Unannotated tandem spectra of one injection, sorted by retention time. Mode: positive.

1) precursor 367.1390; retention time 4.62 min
335.1223 100
367.1416 96
303.1237 88
349.1321 81
243.1006 64
335.1597 60
257.1162 57
215.1067 57
289.1099 57
331.1185 54
285.1123 54
275.1290 53
159.0805 51
317.1089 49
229.1223 49
201.0905 47
173.0962 46
164.0705 45
189.0907 43
331.1550 42
321.1357 42
157.1017 40
349.1708 40
243.1384 39
187.1120 39
261.1102 39
199.1117 38
307.1218 37

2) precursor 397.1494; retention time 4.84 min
379.1363 100
333.1376 86
361.1281 65
273.1125 64
319.1180 59
301.1075 59
315.1234 51
287.1283 51
241.1225 48
185.0959 45
173.0962 44
255.1016 43
231.1012 42
347.1145 41
231.1372 41
227.1065 40
301.1435 40
109.0648 40
361.1662 38
213.0913 38
229.1224 38
199.1117 38
365.1751 38
157.1013 37
259.0950 37
215.1069 36
217.0863 35
203.1067 35

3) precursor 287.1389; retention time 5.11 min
287.1383 100
195.0653 19
195.1016 17
191.1069 16
223.0600 16
122.0599 16
177.0913 16
136.0757 15
237.1120 13
163.0754 12
159.0805 12
135.0804 11
164.0703 11
181.0860 11
167.0707 11
141.0546 11
177.0547 10
149.0600 10
149.0962 10
109.0648 10
84.0444 10
131.0855 10
251.1281 10
93.0699 9
209.0807 9
105.0699 9
145.1013 9
219.1019 9

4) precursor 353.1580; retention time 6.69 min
353.1572 100
289.1432 19
215.1068 17
271.1328 16
275.1275 16
229.1224 15
257.1173 12
187.1120 11
173.0962 11
303.1586 11
243.1007 11
243.1379 11
335.1854 10
151.0758 10
335.1479 10
247.1326 10
201.0911 9
121.0649 9
201.1275 9
261.1484 9
119.0856 9
145.1011 9
159.0807 9
147.0808 8
321.1335 8
123.0804 8
303.1226 8
183.1169 8

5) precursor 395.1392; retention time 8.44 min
241.1230 100
317.1745 83
331.0871 80
147.0803 74
107.0856 71
299.1638 71
119.0854 68
133.1012 66
285.1479 66
95.0854 62
173.0961 61
159.1163 61
131.0855 60
277.0977 60
121.0647 59
121.1014 58
109.1014 57
157.1013 56
147.1173 56
189.0911 56
161.0964 56
105.0699 54
327.1584 54
267.1396 54
123.0805 54
213.1275 53
143.0857 52
145.1015 52

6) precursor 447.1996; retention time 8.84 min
447.1956 100
429.1793 27
93.0697 27
107.0857 27
199.0584 26
161.0961 22
119.0856 22
95.0856 21
121.1013 20
145.1015 20
133.1012 19
123.0806 17
105.0700 17
157.1015 17
135.0807 16
79.0544 16
147.1169 16
187.1118 15
149.0962 15
83.0494 15
109.1013 14
91.0545 14
81.0701 14
131.0857 13
199.1118 13
229.1228 13
159.1167 13
171.1170 13

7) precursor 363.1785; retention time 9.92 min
363.1778 100
159.1131 25
143.1178 23
331.1902 16
107.0855 15
114.0913 14
313.1795 13
81.0700 13
119.0854 12
95.0856 12
105.0699 12
84.0809 11
109.1012 11
145.1013 11
271.1691 10
93.0699 10
121.1012 10
157.1011 10
109.0648 10
133.1010 9
183.1164 9
161.0959 9
143.0856 9
135.0803 9
147.1168 8
131.0855 8
345.2066 8
253.1585 8

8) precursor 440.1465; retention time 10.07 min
107.0855 100
93.0701 78
95.0855 67
145.1015 65
109.1012 62
133.1014 60
147.0803 60
81.0701 58
105.0701 57
159.1168 57
119.0855 56
313.1804 56
149.0961 56
79.0544 55
157.1014 55
373.1978 54
109.0647 53
199.1118 53
161.0961 53
135.0803 52
147.1166 51
173.0957 50
281.1531 50
121.1012 49
391.2086 49
131.0856 47
185.0970 47
97.0646 46

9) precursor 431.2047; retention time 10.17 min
431.2008 100
403.2094 19
343.1885 14
107.0856 13
315.1933 12
119.0855 11
133.1010 11
145.1011 11
95.0855 11
109.1013 10
121.1013 10
387.2138 9
105.0699 9
93.0699 9
81.0702 9
131.0856 9
135.0807 9
149.0961 9
171.1170 8
157.1015 8
253.1585 8
147.0804 7
159.1173 7
183.1162 7
235.1490 7
173.0963 7
109.0650 7
97.0647 7

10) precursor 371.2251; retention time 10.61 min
119.0857 100
95.0856 98
133.1012 98
81.0701 96
109.1013 95
93.0699 91
107.0856 88
339.1964 86
145.1013 84
105.0700 83
131.0857 78
121.1011 72
91.0542 70
159.1170 66
147.1169 63
171.1166 54
135.0804 51
151.1116 51
79.0544 51
149.0962 51
169.1009 49
157.1010 49
353.2116 48
161.1327 47
173.0964 44
109.0648 42
143.0855 41
147.0801 38

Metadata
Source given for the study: environmental samples
Instrument: Q Exactive
Study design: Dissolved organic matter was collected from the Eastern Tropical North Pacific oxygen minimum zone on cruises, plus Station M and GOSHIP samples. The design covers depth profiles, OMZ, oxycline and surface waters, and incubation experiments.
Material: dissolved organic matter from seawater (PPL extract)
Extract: solid phase extraction (PPL), methanol
Method: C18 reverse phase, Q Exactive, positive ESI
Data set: Lab ETNP 2017 and 2018
Repository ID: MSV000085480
